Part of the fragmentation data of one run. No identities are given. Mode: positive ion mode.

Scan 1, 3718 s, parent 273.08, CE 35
# above 60% of base peak
146.9519, 153.0024
# 5-25%
189.0776, 231.0750, 255.1528
# below 5%
154.0007, 175.1010, 177.0787, 178.7994, 205.1945, 213.0428, 217.2447, 224.9883, 227.2511, 231.7979, 237.2335, 245.0810, 263.9622

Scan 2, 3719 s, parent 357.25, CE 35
# above 60% of base peak
339.3125
# 5-25%
263.2367, 321.2809
# below 5%
201.2162, 213.0565, 237.0262, 240.2230, 241.2275, 245.2672, 252.9887, 255.1368, 298.2738, 308.3137, 316.0934

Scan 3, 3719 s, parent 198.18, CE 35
# above 60% of base peak
97.0256
# 25-60%
83.0921, 107.0086, 120.8941, 124.9065, 135.1479, 170.0984, 180.0827
# 5-25%
68.9727, 71.8928, 73.0547, 95.0687, 99.9651, 109.0990, 110.0514, 110.8888, 114.0951, 142.0299, 155.0993, 156.8195, 167.9700
# below 5%
57.9536

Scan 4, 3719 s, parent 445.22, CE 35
# above 60% of base peak
399.0349, 427.4394
# 25-60%
297.2446, 311.2170, 325.2318, 338.8276, 369.1500, 426.3245
# 5-25%
253.1298, 269.1677, 277.3219, 309.1340, 319.1014, 331.0825, 341.3396, 353.2083, 357.2637, 376.7521, 385.2678, 407.4537, 411.4843, 435.7501

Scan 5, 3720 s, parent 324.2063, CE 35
# above 60% of base peak
268.2153
# below 5%
212.0525, 234.2073

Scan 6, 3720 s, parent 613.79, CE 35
# above 60% of base peak
408.1495, 426.8600, 525.5026
# 25-60%
257.1877, 451.1088, 456.1774, 468.1731, 491.5529, 529.1628, 568.0951, 595.4051, 598.6223, 604.8829
# 5-25%
329.4069, 446.1063, 503.2015, 543.3210, 544.4002

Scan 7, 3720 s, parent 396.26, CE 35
# above 60% of base peak
378.2386
# 25-60%
335.2234, 379.1155
# 5-25%
167.2061, 207.1169, 241.1917, 268.2551, 274.7947, 280.9385, 294.1632, 295.0499, 306.2261, 318.1025, 336.0927, 336.7466, 360.3719, 361.4005, 363.2072
# below 5%
138.0205, 290.3554, 320.3166, 326.2688

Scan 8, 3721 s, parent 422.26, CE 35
# above 60% of base peak
403.8475
# 25-60%
222.9502, 319.0419, 362.2802, 391.1446, 404.4814
# 5-25%
161.0218, 281.1899, 298.3177, 299.2382, 308.2498, 313.6834, 314.6966, 329.2088, 337.2370, 379.1478

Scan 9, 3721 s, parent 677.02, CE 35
# above 60% of base peak
659.3109
# 25-60%
601.1282
# 5-25%
301.2699, 347.1959, 353.3315, 379.4418, 388.9238, 406.2204, 481.5481, 497.3346, 500.5251, 504.2089, 514.3704, 543.4179, 556.4695, 561.0217, 586.5717, 608.7194, 630.2587, 633.2259, 649.3806, 658.4312

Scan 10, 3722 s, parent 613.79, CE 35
# above 60% of base peak
595.1627, 596.3021
# 25-60%
329.1295, 433.2196, 450.4166, 536.2097, 556.7073, 569.6619, 605.5234
# 5-25%
354.9032, 383.3378, 391.1431, 462.7182, 469.4365, 482.0970, 494.0493, 535.0255, 539.6214, 549.6197, 565.0574, 567.6483, 576.7790

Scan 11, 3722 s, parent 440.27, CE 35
# above 60% of base peak
382.3623, 393.3550, 422.2684, 423.4177, 431.4677
# 25-60%
187.0309, 285.2319, 304.9972, 379.4292, 386.8429
# 5-25%
161.0460, 173.1691, 185.0078, 189.0703, 280.1279, 326.0604, 367.1393, 377.1309, 419.4941

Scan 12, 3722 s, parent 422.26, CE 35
# above 60% of base peak
404.2042
# 25-60%
242.0460, 360.0184, 362.4456, 386.3798, 387.0579, 413.4741
# 5-25%
162.0490, 233.1404, 257.2532, 269.1806, 275.3438, 306.1689, 315.2946, 320.1309, 337.1235, 357.9489, 369.1061, 375.9651, 380.9576, 391.1541, 404.9503

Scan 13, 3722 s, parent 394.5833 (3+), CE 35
# above 60% of base peak
376.7178, 377.3909
# 25-60%
204.2280, 260.1504, 307.3437, 337.3647
# 5-25%
134.9704, 151.1039, 167.1350, 179.0912, 230.1756, 253.1649, 267.3412, 290.5463, 295.6744, 301.1980, 335.4777, 359.4143, 363.2836, 478.9181, 575.4311
# below 5%
155.0444

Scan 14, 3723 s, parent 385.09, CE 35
# above 60% of base peak
295.0826, 367.1600
# 25-60%
277.0243, 324.9491, 349.0533
# 5-25%
255.2430, 258.9713, 264.8531, 291.2478, 297.2971, 307.1915, 311.1052, 322.9960, 339.2810, 366.2437, 376.1290
# below 5%
271.0761, 272.0649, 282.8881, 313.2052, 318.9172, 337.1035

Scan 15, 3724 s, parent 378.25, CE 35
# above 60% of base peak
360.4329
# 25-60%
342.7056
# 5-25%
126.8794, 137.0754, 152.9346, 173.1624, 174.9655, 199.1794, 235.2939, 249.0847, 258.2908, 280.2707, 287.8168, 289.2224, 304.2347, 317.0389, 325.3304, 328.7263, 346.9089, 351.4207, 359.2487, 361.2650

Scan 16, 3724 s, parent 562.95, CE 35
# above 60% of base peak
400.1833, 544.5870, 553.2996
# 25-60%
267.9642, 464.1027, 465.3176, 473.3978, 508.0742, 508.6802, 527.3668, 548.5184
# 5-25%
223.1883, 362.7001, 389.3504, 412.4318, 543.9406

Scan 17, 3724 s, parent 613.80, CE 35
# above 60% of base peak
391.3196, 432.9756, 548.1572, 595.2198, 596.2303
# 25-60%
234.9027, 362.1950, 386.7171, 395.3995, 413.9692, 443.3940, 450.4216, 458.4651, 461.2284, 468.2757, 475.4520, 590.7712
# 5-25%
271.2642, 308.2419, 556.2996, 566.4392, 570.8775

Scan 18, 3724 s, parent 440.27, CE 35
# above 60% of base peak
422.1705
# 25-60%
350.6573, 380.4536, 386.9919, 396.0852
# 5-25%
128.1010, 186.8097, 211.1506, 252.9868, 257.2635, 279.2613, 285.7575, 294.9898, 300.1785, 310.3534, 366.0601, 367.3801, 369.0397, 385.9977, 399.0275, 404.2113, 423.1323

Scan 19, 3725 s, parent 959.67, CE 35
# above 60% of base peak
944.8837
# 25-60%
900.1125

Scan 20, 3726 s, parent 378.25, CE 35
# above 60% of base peak
360.1800
# 25-60%
288.1119, 348.0276, 361.1539
# 5-25%
123.1140, 139.0655, 141.0679, 148.9409, 150.9052, 155.0259, 161.0501, 165.0218, 203.1970, 221.1971, 268.7663, 288.8755, 293.0663, 297.6808, 303.3021, 329.1200, 336.9418, 368.8504

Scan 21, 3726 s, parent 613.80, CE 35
# above 60% of base peak
369.2849, 596.3776
# 25-60%
180.9380, 330.1102, 394.2217, 446.5444, 487.1332, 524.0394, 524.9309, 552.8643, 595.3637
# 5-25%
378.3395, 397.4012, 468.4290, 516.3686, 539.1852, 561.1870, 568.4144, 569.3213, 577.5859, 585.4240

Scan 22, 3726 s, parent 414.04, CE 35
# above 60% of base peak
324.0370
# 25-60%
395.3999, 396.2948
# 5-25%
269.2144, 285.0831, 294.1547, 310.3118, 319.2689, 325.3425, 348.8967, 353.1448
# below 5%
208.8615, 225.0883, 234.0096, 251.2051, 262.1159, 300.7689, 332.2485, 341.2787, 368.1448, 377.2121, 378.2206

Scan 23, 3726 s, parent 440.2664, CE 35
# above 60% of base peak
422.2867
# 25-60%
423.2530
# 5-25%
147.1201, 148.9106, 173.1106, 201.1135, 206.1859, 243.1227, 277.1672, 288.0516, 350.0560, 350.8555, 366.0720, 387.8371, 394.3530, 395.1563, 397.3712, 404.2692, 405.0655, 412.1231, 421.4787, 430.2602

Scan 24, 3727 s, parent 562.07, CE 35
# above 60% of base peak
543.5027, 544.3420
# 25-60%
502.4593, 525.1061
# 5-25%
273.2139, 397.1705, 433.3923, 500.0800, 525.9970, 533.4913, 541.6697, 552.9308

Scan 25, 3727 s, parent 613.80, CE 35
# above 60% of base peak
442.3752, 523.7498
# 25-60%
450.4608, 451.4096, 595.3443, 596.4524
# 5-25%
217.1395, 284.1530, 357.3527, 358.2369, 415.3464, 419.3209, 444.9380, 460.3866, 469.1810, 509.4517, 514.5082, 569.4089, 570.3110, 571.3445, 577.3989, 603.6131

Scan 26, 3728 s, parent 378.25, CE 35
# above 60% of base peak
360.3360
# 25-60%
288.3036, 342.6561, 361.1422
# 5-25%
117.0729, 123.0155, 126.9719, 130.1039, 141.1129, 153.0886, 179.1196, 195.1697, 198.0569, 207.1208, 263.0432, 289.0395, 290.0758, 318.2692, 329.3472, 343.3525, 369.2940, 370.4062

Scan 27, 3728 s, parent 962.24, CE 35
# above 60% of base peak
713.5865, 773.8525
# 25-60%
262.1897, 509.1237, 872.3719, 925.2724, 940.5852
# 5-25%
856.3427, 866.5114, 926.2651, 943.9377

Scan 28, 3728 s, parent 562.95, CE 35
# above 60% of base peak
544.3359, 545.0422
# 25-60%
355.3572, 386.3062
# 5-25%
253.1771, 285.0190, 345.3672, 356.3918, 361.2339, 413.9685, 414.7249, 431.2959, 441.4548, 472.3310, 475.2815, 481.3287, 494.9665, 527.3167, 530.4985, 532.6059, 535.1865, 548.3500

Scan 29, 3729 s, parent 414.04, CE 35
# above 60% of base peak
324.0876, 395.2420
# 25-60%
396.1748
# 5-25%
241.1011, 257.0067, 271.1990, 285.2851, 293.9526, 296.9821, 299.2631, 301.3364, 302.2886, 311.2302, 319.3328, 339.3442, 353.1377, 367.6680, 369.2860, 377.2075, 378.2257, 383.1132, 393.2423

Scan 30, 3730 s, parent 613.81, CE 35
# above 60% of base peak
596.3004
# 25-60%
263.1350, 412.3843, 468.2433, 498.2064, 522.0585, 577.1696, 595.3963
# 5-25%
315.3298, 367.1248, 369.2111, 402.4457, 414.8578, 442.9493, 489.0824, 509.1674, 523.1411, 525.2587, 530.0955, 558.3213, 568.4024, 578.3156

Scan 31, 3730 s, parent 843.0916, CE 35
# above 60% of base peak
590.5034, 747.3093, 806.3774, 820.4334
# 25-60%
500.5256, 608.3743, 662.2800, 697.3494, 779.1607, 816.4490, 824.1300, 825.3793
# 5-25%
304.1907, 400.3536, 636.4752, 654.5948, 780.1791

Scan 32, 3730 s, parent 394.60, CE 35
# above 60% of base peak
377.2704
# 25-60%
376.3133
# 5-25%
172.0496, 304.3719, 307.2876, 335.3646, 349.2799, 363.3642
# below 5%
249.0261, 254.1881, 267.1630, 271.1997, 297.0618, 301.3164, 305.1219, 313.3159, 320.9729, 330.8994, 337.1269, 341.1850, 348.1048, 358.2576

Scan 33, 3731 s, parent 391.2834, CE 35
# above 60% of base peak
148.9132, 374.2884
# 25-60%
150.0505, 279.1022
# 5-25%
144.8901, 167.0829, 167.9165, 178.9295, 181.0705, 237.2528, 255.2645, 261.9475, 280.0193, 288.1760, 325.1798, 330.3188, 331.3704, 343.2888, 348.3468, 351.1000, 357.2103, 375.2514

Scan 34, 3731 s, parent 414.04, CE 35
# above 60% of base peak
395.2505
# 25-60%
324.0272, 396.1908
# 5-25%
209.2257, 254.2220, 269.1783, 301.2650, 309.9492, 311.2909, 322.9111, 325.2112, 326.3101, 339.7037, 353.2682, 365.2826, 369.0755, 377.4114
# below 5%
213.1392, 251.2921, 319.1281, 367.3141, 404.7655

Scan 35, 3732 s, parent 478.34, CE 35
# above 60% of base peak
460.3805
# 5-25%
442.3405
# below 5%
340.2727, 388.0583, 406.3570, 424.5059, 448.3363

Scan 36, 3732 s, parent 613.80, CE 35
# above 60% of base peak
342.0536, 540.9133, 551.3504, 570.3015, 576.1066, 595.2599
# 25-60%
269.8960, 385.0934, 468.3522, 482.4812, 499.3527, 545.7380, 596.0475
# 5-25%
441.4407, 537.6973

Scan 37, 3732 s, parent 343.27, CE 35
# above 60% of base peak
325.2231
# 5-25%
203.0551, 271.0278, 311.8359
# below 5%
124.9845, 141.0196, 184.1178, 198.0316, 199.1353, 215.0604, 262.3139, 277.2346, 280.3056, 289.1741, 290.1615, 307.2316, 311.1787, 326.1837

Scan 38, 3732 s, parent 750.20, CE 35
# above 60% of base peak
649.2521, 659.9155, 732.1149
# 25-60%
687.4526, 729.5508

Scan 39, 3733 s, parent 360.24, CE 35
# above 60% of base peak
324.9053, 342.0872
# 25-60%
289.0773, 310.9536, 343.1749
# 5-25%
145.0786, 151.1494, 181.0820, 183.0292, 188.9985, 193.2066, 217.2158, 223.1276, 269.3300, 270.2030, 275.1273, 306.9981, 315.2267, 319.0749, 324.0627, 328.9733, 332.3480

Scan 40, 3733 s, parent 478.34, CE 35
# above 60% of base peak
460.3645
# 5-25%
442.3199
# below 5%
206.0205, 340.3425, 382.3923, 424.2853, 461.1692

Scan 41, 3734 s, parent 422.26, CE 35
# above 60% of base peak
247.2488, 249.2980, 251.0884, 405.3849
# 25-60%
252.0414, 268.3347, 303.3556, 310.2338, 313.0592, 363.4300, 365.8994, 404.1556
# 5-25%
236.8673, 279.3188, 296.8600, 331.1757, 364.2357, 391.4256, 406.2164

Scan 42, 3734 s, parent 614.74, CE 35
# above 60% of base peak
324.2377, 454.5376, 590.2753, 596.3550, 597.3975
# 25-60%
187.2109, 273.9655, 341.3798, 433.9908, 443.4420, 452.0825, 473.4661, 486.2253, 487.8214, 524.8929, 541.9684, 551.2728, 578.9440
# 5-25%
488.5207, 496.4818, 498.0719, 545.1449

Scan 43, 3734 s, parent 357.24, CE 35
# above 60% of base peak
339.2650
# 5-25%
269.2560, 321.2520
# below 5%
208.9107, 225.0438, 245.1739, 260.9774, 263.1934, 267.0046, 271.3286, 296.9349, 309.1840, 311.1596, 312.3740, 316.1165, 326.9336

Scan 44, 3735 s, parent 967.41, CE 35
# above 60% of base peak
529.1147, 657.3969
# 25-60%
806.9445

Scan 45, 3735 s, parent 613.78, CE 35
# above 60% of base peak
433.2434, 480.4494, 554.4676
# 25-60%
341.2197, 415.3252, 419.0347, 446.3653, 449.9982, 567.3635, 569.5068, 577.2230, 595.1236, 597.1006, 604.3674
# 5-25%
410.4135, 424.9935, 517.1429, 532.1457, 553.5953, 563.2968, 572.4976, 605.4868

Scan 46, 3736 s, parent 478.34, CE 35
# above 60% of base peak
460.3761
# 5-25%
442.4582
# below 5%
206.1378, 307.3151, 316.1273, 387.1613, 424.5102, 447.2199, 461.1997

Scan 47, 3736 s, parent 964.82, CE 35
# above 60% of base peak
940.3919
# 25-60%
613.6279, 797.2408, 806.6452, 946.4450
# 5-25%
393.1661, 534.0847, 619.4689, 821.0839, 835.6752, 851.2402, 896.6782, 907.2828

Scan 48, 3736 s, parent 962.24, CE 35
# above 60% of base peak
727.9747, 944.5335, 949.8364
# 25-60%
505.9135, 651.4459, 800.3716, 857.3273, 932.1021
# 5-25%
314.1715, 740.7016, 837.2794, 858.5189, 902.2421, 925.5875

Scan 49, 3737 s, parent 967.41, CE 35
# above 60% of base peak
686.9637, 902.5383
# 25-60%
862.9404, 949.3210
# 5-25%
269.2059

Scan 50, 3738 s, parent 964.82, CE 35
# above 60% of base peak
900.8382
# 25-60%
312.2929, 669.7933, 784.8823, 803.5547, 929.6212
# 5-25%
717.1956

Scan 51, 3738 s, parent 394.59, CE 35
# above 60% of base peak
376.3199, 377.2046
# 25-60%
386.3446
# 5-25%
165.0838, 213.2721, 231.2702, 277.2291, 282.0210, 287.1714, 309.2882, 319.0706, 335.1494, 348.4250, 359.3248, 385.3222
# below 5%
310.1392

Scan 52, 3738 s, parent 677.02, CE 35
# above 60% of base peak
428.4321, 499.4553, 659.1879
# 25-60%
397.3952, 466.2894, 524.4109

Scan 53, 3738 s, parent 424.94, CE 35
# above 60% of base peak
406.2489, 407.3608
# 25-60%
335.1514
# 5-25%
271.9955, 282.1740, 309.0204, 317.1415, 319.0283, 323.3356, 333.2686, 334.2660, 362.2948, 363.3477, 365.3326, 368.4351, 378.2009, 386.4562, 388.1426, 389.2569, 391.2978, 393.1873, 415.0430

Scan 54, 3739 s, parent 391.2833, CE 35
# above 60% of base peak
149.0248, 374.2352
# 25-60%
166.9225, 343.1011, 357.0720
# 5-25%
126.9199, 150.0111, 188.9029, 217.2438, 279.7557, 300.8511, 306.3585, 320.2094, 323.0279, 344.1268, 349.4335, 354.1842, 360.9370, 364.0708, 375.2037, 378.2107, 389.3041

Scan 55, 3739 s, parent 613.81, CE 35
# above 60% of base peak
491.2928, 595.3939
# 25-60%
416.4190, 433.2697, 596.4141
# 5-25%
297.1268, 319.9982, 337.2647, 339.3967, 377.2881, 401.2265, 425.2151, 468.2159, 493.1266, 513.4278, 533.1020, 568.2830, 578.0995, 582.8996, 592.1397, 594.4891, 599.4440

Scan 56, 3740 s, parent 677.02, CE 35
# above 60% of base peak
497.3553, 635.1482
# 25-60%
659.5676
# 5-25%
391.9196, 455.1006, 556.7935, 574.2542, 658.4399

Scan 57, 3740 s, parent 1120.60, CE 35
# above 60% of base peak
408.3948, 1092.4976
# 25-60%
325.1358, 1102.6058
# 5-25%
1023.3040

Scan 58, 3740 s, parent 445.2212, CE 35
# above 60% of base peak
399.2190, 427.2679
# 25-60%
329.3224, 373.2332
# 5-25%
195.2252, 207.0087, 253.1662, 264.9869, 283.1367, 291.2744, 297.1390, 299.2076, 311.2376, 327.0727, 331.0068, 357.0851, 359.2136, 369.0404, 396.2578, 403.8436, 425.1402, 429.0775

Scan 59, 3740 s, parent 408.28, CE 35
# above 60% of base peak
390.2236
# 25-60%
391.3377
# 5-25%
148.9820, 195.1018, 296.7645, 348.4128, 359.0580, 362.8632, 364.1709, 373.2776
# below 5%
124.9765, 138.1013, 187.1309, 218.1911, 247.0412, 257.2104, 275.1797, 292.0934, 309.2065, 327.9444, 346.4183, 366.6964

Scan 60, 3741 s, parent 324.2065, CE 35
# above 60% of base peak
268.1586
# 5-25%
306.1682
# below 5%
212.0688

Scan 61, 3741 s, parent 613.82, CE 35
# above 60% of base peak
433.1564, 522.2972, 523.6721, 525.5341, 567.3212, 574.9312, 577.1489
# 25-60%
269.2147, 367.1501, 437.4570, 466.2775, 478.2186, 486.8730, 496.5728, 524.4417, 551.3038, 570.6359, 578.4660, 587.1307, 590.9209, 596.4979, 597.1265

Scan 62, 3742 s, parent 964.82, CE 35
# above 60% of base peak
512.0788, 729.0926, 821.3901, 854.0165, 904.5184, 935.5093
# 25-60%
848.3032

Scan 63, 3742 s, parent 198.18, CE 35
# above 60% of base peak
97.0027, 179.9748
# 25-60%
81.0469, 82.8896
# 5-25%
79.0275, 85.9009, 106.8758, 110.9663, 121.0477, 163.0878, 167.9689
# below 5%
70.9652, 136.0956, 156.1805, 157.1255, 161.9371

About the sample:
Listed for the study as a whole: food metagenome, blank sample
Mass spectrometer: LTQ-FT (Thermo Fisher Scientific)
Sample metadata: organism: food metagenome; food: Honey
Data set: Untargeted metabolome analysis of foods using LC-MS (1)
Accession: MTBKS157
